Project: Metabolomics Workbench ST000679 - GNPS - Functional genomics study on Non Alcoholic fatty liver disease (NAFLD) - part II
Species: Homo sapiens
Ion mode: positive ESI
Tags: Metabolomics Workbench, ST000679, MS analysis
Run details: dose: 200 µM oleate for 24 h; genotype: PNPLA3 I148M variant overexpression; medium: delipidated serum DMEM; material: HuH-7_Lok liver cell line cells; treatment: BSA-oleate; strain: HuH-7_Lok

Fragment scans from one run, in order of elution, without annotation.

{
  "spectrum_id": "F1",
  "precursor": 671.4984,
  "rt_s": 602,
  "peak_list": {"95.0870": 1, "149.1363": 1, "197.0815": 10, "213.1563": 1, "247.1318": 2, "283.2491": 1, "393.2988": 3, "589.4656": 15, "653.4559": 13, "671.5002": 100}
}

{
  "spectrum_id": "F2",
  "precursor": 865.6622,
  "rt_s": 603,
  "peak_list": {"88.1132": 87, "89.1161": 10, "197.0805": 3, "549.4860": 3, "550.4943": 4, "566.4832": 3, "577.5170": 50, "578.5228": 100, "799.6823": 3, "848.7355": 6}
}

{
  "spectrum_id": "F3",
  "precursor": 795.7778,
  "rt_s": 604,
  "peak_list": {"495.4400": 74, "496.4437": 90, "521.4557": 57, "522.4593": 76, "523.4707": 46, "524.4743": 66, "549.4866": 71, "550.4904": 100, "577.5185": 45, "578.5216": 75}
}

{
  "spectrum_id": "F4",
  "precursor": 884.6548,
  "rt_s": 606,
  "peak_list": {"575.4977": 18, "585.4889": 17, "587.4991": 26, "599.5054": 22, "613.5145": 14, "799.6797": 22, "826.6954": 45, "866.8195": 30, "867.7382": 34, "884.6565": 100}
}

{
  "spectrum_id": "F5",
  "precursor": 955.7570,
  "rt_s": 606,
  "peak_list": {"487.3801": 4, "684.5319": 9, "753.6042": 3, "767.6079": 3, "768.6241": 14, "769.6319": 5, "797.6246": 19, "813.6163": 11, "909.7553": 11, "955.7610": 100}
}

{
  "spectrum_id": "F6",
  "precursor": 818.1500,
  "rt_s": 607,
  "peak_list": {"339.2974": 31, "519.4478": 88, "521.4611": 62, "545.4589": 36, "547.4675": 86, "549.4863": 100, "573.4803": 83, "575.4965": 100, "577.4985": 33, "601.5242": 40}
}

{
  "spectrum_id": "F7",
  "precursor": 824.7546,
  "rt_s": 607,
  "peak_list": {"522.4583": 9, "523.4616": 20, "524.4663": 23, "525.4685": 14, "550.4852": 9, "551.4918": 15, "552.4967": 15, "553.4979": 9, "578.5115": 9, "824.7504": 100}
}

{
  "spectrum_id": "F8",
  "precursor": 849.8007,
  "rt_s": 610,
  "peak_list": {"548.4758": 59, "549.4790": 100, "550.4836": 87, "551.4946": 36, "576.5051": 53, "577.5098": 83, "578.5132": 72, "604.5334": 33, "605.5414": 36, "606.5447": 36}
}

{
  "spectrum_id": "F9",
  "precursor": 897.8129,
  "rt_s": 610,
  "peak_list": {"550.4901": 20, "574.4899": 19, "575.5035": 59, "576.5063": 100, "578.5231": 17, "597.4862": 25, "598.4904": 48, "600.5051": 16, "626.5227": 38, "880.7472": 60}
}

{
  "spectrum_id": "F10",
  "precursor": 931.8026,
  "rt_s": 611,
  "peak_list": {"102.1282": 100, "103.0880": 5, "103.1314": 12, "604.5320": 2, "648.6360": 3, "649.6334": 7, "913.8984": 3}
}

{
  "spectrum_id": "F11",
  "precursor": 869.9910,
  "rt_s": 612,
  "peak_list": {"523.4739": 27, "547.4742": 58, "549.4858": 59, "571.4709": 55, "575.5063": 43, "597.4926": 40, "601.5135": 29, "603.5281": 49, "851.7079": 100, "853.7283": 29}
}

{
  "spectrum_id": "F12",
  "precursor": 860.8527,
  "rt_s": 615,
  "peak_list": {"547.4720": 5, "549.4877": 6, "561.4858": 100, "563.5030": 23, "575.5020": 69, "587.5026": 8, "589.5173": 69, "601.5176": 12, "603.5337": 39, "843.7432": 18}
}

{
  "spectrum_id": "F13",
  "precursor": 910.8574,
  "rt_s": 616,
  "peak_list": {"575.5034": 18, "577.5180": 81, "589.5179": 88, "601.5175": 20, "603.5353": 15, "611.5019": 100, "625.5146": 30, "637.5165": 37, "892.8475": 66, "893.7595": 81}
}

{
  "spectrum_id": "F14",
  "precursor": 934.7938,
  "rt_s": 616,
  "peak_list": {"102.1277": 4, "339.2871": 3, "589.5132": 6, "603.5331": 100, "631.5690": 6, "852.6899": 7, "852.7318": 5, "885.7808": 11, "916.8420": 21, "917.8282": 4}
}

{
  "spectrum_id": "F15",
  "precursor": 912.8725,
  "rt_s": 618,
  "peak_list": {"575.5143": 20, "589.5310": 19, "603.5272": 31, "613.5116": 41, "627.5259": 19, "630.6177": 100, "827.7134": 50, "854.7218": 35, "894.8576": 87, "895.7693": 26}
}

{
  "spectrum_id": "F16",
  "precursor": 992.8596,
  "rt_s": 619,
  "peak_list": {"88.1143": 9, "523.4750": 8, "577.5192": 9, "603.5385": 37, "649.5130": 22, "932.7229": 22, "948.8557": 10, "975.7094": 29, "975.7609": 8, "992.8500": 100}
}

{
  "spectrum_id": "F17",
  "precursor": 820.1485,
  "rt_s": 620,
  "peak_list": {"521.4533": 100, "521.4741": 30, "547.4675": 74, "549.4779": 98, "549.5112": 20, "575.4849": 73, "575.5157": 43, "577.4830": 11, "577.5067": 48, "603.5290": 33}
}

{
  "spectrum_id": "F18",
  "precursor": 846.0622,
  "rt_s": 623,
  "peak_list": {"547.4706": 100, "547.5002": 24, "549.4943": 60, "573.4673": 18, "573.4954": 37, "575.4883": 27, "575.5073": 49, "577.5184": 70, "603.5163": 36, "603.5416": 49}
}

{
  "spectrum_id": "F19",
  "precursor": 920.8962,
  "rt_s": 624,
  "peak_list": {"88.1134": 70, "89.1161": 14, "102.1285": 9, "577.5172": 5, "605.5500": 3, "610.5967": 4, "613.8895": 23, "614.8924": 75, "615.8968": 100, "616.9032": 35}
}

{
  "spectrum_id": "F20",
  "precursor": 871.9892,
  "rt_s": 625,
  "peak_list": {"549.4642": 33, "551.5222": 20, "572.5800": 40, "573.4758": 43, "573.4991": 51, "575.4821": 20, "575.5172": 32, "577.5145": 19, "603.5277": 100, "855.7247": 25}
}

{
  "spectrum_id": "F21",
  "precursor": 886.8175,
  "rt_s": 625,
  "peak_list": {"275.2360": 7, "313.2717": 7, "563.5006": 54, "577.5184": 100, "587.5004": 54, "603.5311": 11, "613.5211": 29, "627.5293": 8, "868.8451": 44, "869.7550": 24}
}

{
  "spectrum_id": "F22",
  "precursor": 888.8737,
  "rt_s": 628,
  "peak_list": {"265.2522": 4, "339.2893": 3, "563.5024": 3, "575.5028": 11, "589.5170": 100, "591.5291": 6, "601.5182": 4, "603.5328": 65, "617.5504": 10, "871.7747": 16}
}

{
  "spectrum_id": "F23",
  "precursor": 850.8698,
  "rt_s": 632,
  "peak_list": {"239.2368": 4, "265.2531": 3, "523.4737": 4, "549.4886": 20, "551.5023": 81, "577.5178": 100, "579.5320": 8, "605.5502": 13, "833.7609": 6, "848.0648": 3}
}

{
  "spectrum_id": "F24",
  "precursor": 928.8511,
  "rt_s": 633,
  "peak_list": {"340.2899": 11, "603.5317": 39, "604.5365": 99, "605.5399": 100, "606.5516": 14, "607.5617": 12, "627.5339": 17, "628.5367": 55, "629.5386": 59, "911.8008": 42}
}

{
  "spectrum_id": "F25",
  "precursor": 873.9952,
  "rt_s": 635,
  "peak_list": {"575.4949": 100, "575.5283": 17, "577.5088": 34, "577.5297": 29, "577.5532": 13, "601.4948": 13, "601.5416": 31, "603.5312": 62, "786.5956": 44, "857.7984": 71}
}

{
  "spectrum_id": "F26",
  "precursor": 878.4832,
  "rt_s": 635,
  "peak_list": {"577.5190": 45, "578.5223": 100, "579.5253": 84, "603.5358": 14, "604.5389": 42, "605.5427": 42, "861.7822": 9}
}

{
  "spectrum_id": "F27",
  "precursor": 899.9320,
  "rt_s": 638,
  "peak_list": {"575.5154": 13, "576.5015": 15, "577.5138": 90, "578.5117": 19, "600.4999": 18, "601.5150": 66, "603.5338": 100, "604.5397": 18, "616.6453": 10, "883.7440": 11}
}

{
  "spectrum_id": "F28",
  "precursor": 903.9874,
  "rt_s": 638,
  "peak_list": {"577.5188": 17, "578.5214": 20, "603.5325": 79, "604.5363": 100, "605.5613": 11, "605.9528": 8, "606.3388": 8, "606.5273": 8, "630.5536": 14, "886.7929": 40}
}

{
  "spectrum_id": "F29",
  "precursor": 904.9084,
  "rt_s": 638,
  "peak_list": {"265.2526": 6, "577.5151": 7, "578.5216": 14, "579.5254": 13, "603.5325": 56, "604.5364": 100, "605.5392": 98, "630.5536": 7, "631.5574": 10, "887.7966": 31}
}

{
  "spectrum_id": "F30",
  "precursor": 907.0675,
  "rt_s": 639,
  "peak_list": {"579.5223": 4, "580.5295": 5, "603.5314": 8, "604.5380": 32, "605.5411": 79, "606.5443": 100, "607.5473": 67, "625.5132": 4, "632.5607": 3, "889.8010": 11}
}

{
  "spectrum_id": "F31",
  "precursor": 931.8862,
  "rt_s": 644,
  "peak_list": {"603.5301": 24, "604.5340": 51, "605.5406": 64, "606.5441": 60, "607.5549": 27, "629.5443": 24, "630.5541": 42, "631.5573": 100, "632.5609": 95, "914.8152": 50}
}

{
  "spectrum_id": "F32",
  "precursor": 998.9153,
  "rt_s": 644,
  "peak_list": {"88.1125": 13, "114.0914": 1, "603.5378": 4, "995.5876": 1, "998.9049": 100}
}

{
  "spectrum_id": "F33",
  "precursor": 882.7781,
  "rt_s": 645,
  "peak_list": {"578.5150": 31, "579.5254": 65, "580.5325": 100, "581.5364": 97, "582.5444": 77, "583.5474": 42, "606.5529": 20, "607.5551": 53, "608.5595": 71, "609.5609": 47}
}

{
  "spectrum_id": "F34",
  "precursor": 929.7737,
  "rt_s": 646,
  "peak_list": {"602.5203": 14, "603.5338": 36, "604.5377": 54, "605.5494": 58, "606.5526": 98, "627.5344": 14, "628.5392": 28, "629.5494": 55, "630.5530": 100, "912.8072": 38}
}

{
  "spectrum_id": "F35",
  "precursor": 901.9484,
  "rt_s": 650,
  "peak_list": {"577.5157": 4, "578.5221": 3, "601.5136": 6, "602.5197": 12, "603.5345": 100, "604.5393": 6, "629.5435": 2, "884.7701": 4, "885.7864": 3}
}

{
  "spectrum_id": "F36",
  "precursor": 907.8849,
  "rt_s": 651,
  "peak_list": {"578.5219": 24, "579.5255": 38, "580.5286": 28, "604.5383": 21, "605.5433": 50, "606.5507": 78, "607.5570": 100, "608.5600": 79, "633.5733": 27, "634.5759": 25}
}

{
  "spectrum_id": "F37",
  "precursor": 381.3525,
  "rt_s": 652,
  "peak_list": {"102.1277": 100, "103.1314": 46, "159.1189": 5, "177.1591": 7, "189.1636": 6, "191.1761": 6, "217.1952": 5, "299.2724": 15, "311.2740": 14, "381.3535": 80}
}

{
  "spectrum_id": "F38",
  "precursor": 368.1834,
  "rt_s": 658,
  "peak_list": {"88.1131": 100, "89.1169": 49, "90.1231": 9, "102.0997": 2, "135.1214": 5, "161.1373": 4, "201.1562": 4, "323.3198": 4, "351.2422": 9, "368.1801": 17}
}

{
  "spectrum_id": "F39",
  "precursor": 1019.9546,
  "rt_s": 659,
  "peak_list": {"102.1271": 2, "103.1283": 1, "104.0693": 1, "369.3525": 22, "651.5929": 1, "737.6985": 2, "937.8176": 42, "961.8141": 1, "987.8361": 3, "1019.9399": 100}
}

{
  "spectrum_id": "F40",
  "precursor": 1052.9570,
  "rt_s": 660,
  "peak_list": {"88.1112": 10, "659.5849": 2, "661.6052": 5, "985.8091": 4, "1001.7496": 4, "1001.8087": 8, "1017.8259": 3, "1035.8129": 8, "1036.0172": 3, "1052.9611": 100}
}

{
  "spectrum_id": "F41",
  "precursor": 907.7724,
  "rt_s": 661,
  "peak_list": {"577.5189": 37, "578.5222": 56, "579.5347": 33, "580.5370": 51, "605.5501": 70, "606.5530": 100, "607.5654": 58, "608.5679": 87, "633.5816": 43, "634.5847": 72}
}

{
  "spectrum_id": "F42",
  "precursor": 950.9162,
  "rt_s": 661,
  "peak_list": {"88.1125": 11, "577.5160": 1, "580.5360": 1, "605.5534": 1, "606.5304": 1, "633.5596": 1, "651.5466": 2, "933.7980": 2, "937.8211": 8, "950.9051": 100}
}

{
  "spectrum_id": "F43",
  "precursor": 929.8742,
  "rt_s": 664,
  "peak_list": {"603.5367": 43, "604.5335": 73, "605.5495": 6, "606.5428": 6, "629.5494": 42, "630.5512": 100, "631.5647": 14, "656.5681": 5, "912.8044": 13, "912.8351": 6}
}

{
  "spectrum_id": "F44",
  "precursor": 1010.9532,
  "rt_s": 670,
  "peak_list": {"603.5341": 23, "627.5345": 25, "631.5651": 21, "655.5664": 21, "659.5974": 22, "683.5970": 31, "687.6275": 56, "711.6282": 100, "737.6421": 19, "993.8865": 79}
}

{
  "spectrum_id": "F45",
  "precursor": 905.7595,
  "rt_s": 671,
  "peak_list": {"577.5165": 20, "578.5216": 38, "603.5334": 16, "604.5381": 39, "605.5466": 67, "606.5532": 100, "631.5613": 12, "632.5706": 27, "888.8071": 8}
}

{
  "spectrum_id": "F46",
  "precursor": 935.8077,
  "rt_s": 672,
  "peak_list": {"551.5038": 24, "552.5073": 33, "580.5390": 31, "606.5539": 23, "608.5692": 25, "633.5818": 34, "634.5861": 67, "636.6005": 26, "661.6144": 45, "662.6174": 100}
}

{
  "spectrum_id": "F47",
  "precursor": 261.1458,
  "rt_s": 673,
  "peak_list": {"88.1169": 34, "98.9740": 47, "98.9833": 39, "99.9759": 43, "99.9850": 11, "139.9979": 68, "141.0380": 17, "159.0099": 100, "160.0384": 27, "201.0653": 31}
}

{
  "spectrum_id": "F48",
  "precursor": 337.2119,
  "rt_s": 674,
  "peak_list": {"59.0622": 100, "250.2339": 3, "254.1634": 3, "337.2147": 65}
}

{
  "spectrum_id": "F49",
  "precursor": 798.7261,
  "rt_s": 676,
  "peak_list": {"135.1205": 2, "147.1179": 2, "149.1290": 3, "259.2408": 3, "279.1502": 2, "369.3503": 100, "391.2793": 6, "391.3010": 4, "657.5733": 3, "781.6898": 2}
}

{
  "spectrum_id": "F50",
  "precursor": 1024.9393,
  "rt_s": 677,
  "peak_list": {"627.5330": 14, "641.5593": 6, "687.6329": 11, "701.6429": 24, "725.6302": 9, "725.6579": 17, "939.8380": 25, "966.8524": 100, "1007.8685": 11, "1007.9152": 24}
}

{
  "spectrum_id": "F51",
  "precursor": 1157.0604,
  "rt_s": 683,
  "peak_list": {"573.4822": 4, "575.5038": 52, "577.5187": 42, "601.5181": 70, "603.5349": 70, "605.5540": 5, "857.7579": 100, "865.7621": 6, "883.7746": 85, "1140.0164": 11}
}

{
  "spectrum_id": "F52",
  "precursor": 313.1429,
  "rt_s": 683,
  "peak_list": {"65.0410": 6, "88.1101": 4, "91.0542": 75, "105.0267": 5, "149.0220": 100, "205.0897": 33, "263.2358": 3, "269.0259": 12, "296.1924": 6, "313.1428": 41}
}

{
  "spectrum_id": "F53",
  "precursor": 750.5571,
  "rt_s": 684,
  "peak_list": {"88.1125": 7, "133.0988": 1, "184.0841": 1, "259.2357": 1, "369.3484": 13, "370.3535": 28, "371.3540": 9, "371.3745": 1, "732.4516": 1, "750.5529": 100}
}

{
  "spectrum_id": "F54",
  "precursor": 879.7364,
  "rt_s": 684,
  "peak_list": {"552.5051": 7, "577.5182": 33, "578.5184": 84, "579.5247": 94, "580.5299": 100, "597.4780": 11, "603.5254": 4, "604.5412": 7, "605.5417": 35, "606.5466": 60}
}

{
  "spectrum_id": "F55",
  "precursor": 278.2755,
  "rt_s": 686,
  "peak_list": {"98.9756": 17, "121.0278": 7, "149.0225": 100, "158.0124": 44, "159.0149": 3, "205.0862": 24, "218.0296": 6, "218.0696": 7, "243.1265": 4, "261.2475": 3}
}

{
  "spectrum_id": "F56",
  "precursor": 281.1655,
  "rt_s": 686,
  "peak_list": {"121.0262": 3, "122.0314": 4, "123.0327": 3, "149.0226": 60, "150.0253": 91, "151.0275": 100, "205.0835": 2, "206.0876": 9, "207.0894": 22, "281.1640": 26}
}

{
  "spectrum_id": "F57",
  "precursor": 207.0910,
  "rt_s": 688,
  "peak_list": {"65.9332": 10, "80.9462": 7, "105.0312": 4, "121.0290": 5, "124.9322": 7, "124.9417": 7, "148.1098": 15, "151.0284": 8, "165.9673": 100}
}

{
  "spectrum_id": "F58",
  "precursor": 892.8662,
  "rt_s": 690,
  "peak_list": {"575.3787": 12, "577.5183": 21, "591.5314": 18, "593.5762": 77, "619.6017": 100, "621.6126": 31, "647.6364": 28, "827.6598": 33, "857.7116": 39, "875.8446": 10}
}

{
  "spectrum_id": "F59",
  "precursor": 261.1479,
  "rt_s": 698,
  "peak_list": {"98.9737": 100, "99.9799": 22, "129.0727": 6, "141.0382": 17, "142.0346": 22, "160.0177": 25, "200.9272": 21, "201.0652": 7, "219.1213": 22, "244.1097": 68}
}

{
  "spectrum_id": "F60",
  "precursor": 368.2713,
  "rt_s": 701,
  "peak_list": {"88.1126": 100, "89.1164": 44, "90.1221": 6, "199.9646": 7, "308.0650": 2, "323.3122": 7, "351.2053": 3, "368.2692": 50}
}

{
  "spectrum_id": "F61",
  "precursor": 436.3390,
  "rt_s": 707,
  "peak_list": {"88.1109": 5, "149.0235": 38, "167.0346": 6, "217.0525": 13, "261.0442": 20, "261.1592": 12, "353.2013": 7, "377.1270": 52, "391.2872": 37, "436.3439": 100}
}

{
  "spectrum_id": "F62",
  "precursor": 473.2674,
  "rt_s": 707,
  "peak_list": {"59.0637": 12, "88.1130": 2, "195.1138": 2, "226.9950": 3, "301.1411": 3, "378.9034": 1, "412.9246": 3, "413.2667": 21, "415.0956": 1, "473.2660": 100}
}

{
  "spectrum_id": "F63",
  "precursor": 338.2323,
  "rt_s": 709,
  "peak_list": {"59.0621": 100, "60.0658": 21, "60.0830": 43, "149.0195": 8, "226.9893": 6, "236.1334": 6, "253.1469": 6, "254.1823": 9, "279.0760": 11, "321.3167": 10}
}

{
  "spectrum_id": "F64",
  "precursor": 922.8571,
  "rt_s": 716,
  "peak_list": {"367.3321": 3, "369.3448": 2, "473.4379": 3, "513.4704": 2, "621.5646": 6, "623.5746": 100, "649.5909": 48, "651.5995": 2, "862.7007": 2}
}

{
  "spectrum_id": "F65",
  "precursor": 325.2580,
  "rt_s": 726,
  "peak_list": {"88.1127": 100, "149.0238": 22, "150.0259": 16, "223.1094": 16, "238.1540": 14, "242.1862": 10, "264.9927": 20, "280.1632": 30, "284.1691": 11, "325.2589": 57}
}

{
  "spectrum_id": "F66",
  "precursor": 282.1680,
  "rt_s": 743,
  "peak_list": {"149.0231": 31, "150.0257": 55, "151.0277": 100, "152.0311": 69, "180.9776": 15, "199.1440": 9, "206.0901": 5, "207.0909": 12, "208.0941": 16, "282.1708": 47}
}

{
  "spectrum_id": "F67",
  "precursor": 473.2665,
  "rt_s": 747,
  "peak_list": {"59.0624": 12, "88.1124": 3, "301.1409": 4, "357.1501": 2, "368.9328": 1, "378.9211": 2, "413.2667": 28, "414.2695": 4, "415.2705": 2, "473.2644": 100}
}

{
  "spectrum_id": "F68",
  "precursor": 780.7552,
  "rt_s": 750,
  "peak_list": {"369.3504": 100, "721.4797": 3, "727.6123": 2, "745.6190": 11, "763.6266": 2, "763.7321": 2, "780.7568": 42}
}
